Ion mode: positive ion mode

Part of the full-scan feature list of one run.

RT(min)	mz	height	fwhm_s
13.54	284.915	2.3e1	10
13.55	101.011	1.3e1	13
13.55	182.186	6.1e0	4
13.55	243.888	3.8e1	10
13.55	113.964	2.3e1	9
13.55	100.015	1.3e1	3
13.56	124.958	5.1e0	4
13.57	117.962	1.3e1	5
13.58	539.191	3.3e1	5
13.59	141.962	2.7e1	5
13.59	178.994	1.0e1	6
13.59	188.980	6.1e0	6
13.60	182.967	3.7e1	9
13.60	158.960	2.5e1	4
13.60	114.013	8.1e0	6
13.60	128.952	8.1e0	3
13.61	141.985	3.0e1	8
13.61	140.996	4.0e1	4
13.61	270.098	1.5e1	11
13.61	658.510	5.1e0	5
13.65	483.273	2.1e1	7
13.65	795.534	7.1e0	7
13.66	263.240	1.0e1	4
13.66	182.964	3.7e1	4
13.66	540.218	9.6e0	4
13.67	145.956	3.0e1	6
13.67	302.981	1.5e1	8
13.67	313.908	9.1e0	6
13.68	223.989	2.2e1	6
13.70	447.248	3.0e1	9
13.70	165.982	1.7e1	7
13.70	185.988	1.0e1	5
13.70	113.517	6.1e0	16
13.70	489.162	4.1e0	4
13.71	102.125	1.2e1	2
13.71	100.957	7.6e0	8
13.72	658.505	5.1e0	4
13.72	183.956	5.1e0	5
13.72	186.981	3.5e1	4
13.72	112.518	3.3e1	15
13.72	158.962	2.5e1	11
13.72	774.573	3.0e0	3
13.73	117.957	1.0e1	3
13.73	151.988	7.1e0	5
13.73	473.349	6.1e0	4
13.74	140.998	3.7e1	9
13.74	537.193	6.1e0	4
13.74	124.960	6.1e0	4
13.76	141.956	2.1e1	7
13.76	113.966	1.7e1	4
13.77	113.015	3.7e1	55
13.77	570.459	6.6e0	8
13.77	491.163	5.1e0	4
13.77	142.993	1.5e1	8
13.77	790.589	1.2e1	3
13.78	165.993	1.7e1	6
13.78	138.979	1.5e1	4
13.78	438.393	9.4e0	3
13.78	418.244	5.1e0	2
13.78	421.339	3.0e0	6
13.79	101.507	1.5e1	5
13.80	243.891	3.9e1	6
13.80	115.968	3.0e1	3
13.80	137.968	1.3e1	5
13.80	795.541	9.5e0	3
13.81	114.015	1.3e1	8
13.82	165.986	1.7e1	4
13.82	417.246	1.6e1	7
13.82	312.272	1.5e1	3
13.82	408.349	8.1e0	5
13.83	141.983	3.4e1	4
13.83	115.965	2.6e1	20
13.83	113.963	1.5e1	3
13.83	101.004	5.9e0	4
13.83	125.970	9.7e0	8
13.84	746.562	1.3e1	5
13.84	128.956	1.2e1	5
13.84	153.968	9.1e0	4
13.84	112.890	4.2e0	6
13.85	241.887	2.4e1	10
13.85	144.984	1.4e1	6
13.85	124.957	6.1e0	5
13.85	791.605	5.5e0	3
13.86	245.881	2.2e1	8
13.86	751.504	1.0e1	5
13.86	834.600	7.1e0	5
13.87	284.912	2.2e1	14
13.87	100.954	9.4e0	5
13.87	619.418	7.1e0	5
13.88	117.961	1.5e1	12
13.89	145.956	2.6e1	10
13.89	154.978	1.0e1	4
13.89	112.962	4.4e0	6
13.92	109.521	5.1e0	4
13.92	554.542	4.1e0	5
13.93	114.020	9.1e0	5
13.94	452.414	8.1e0	4
13.94	224.990	8.1e0	5
13.94	102.133	7.1e0	7
13.95	165.994	2.1e1	5
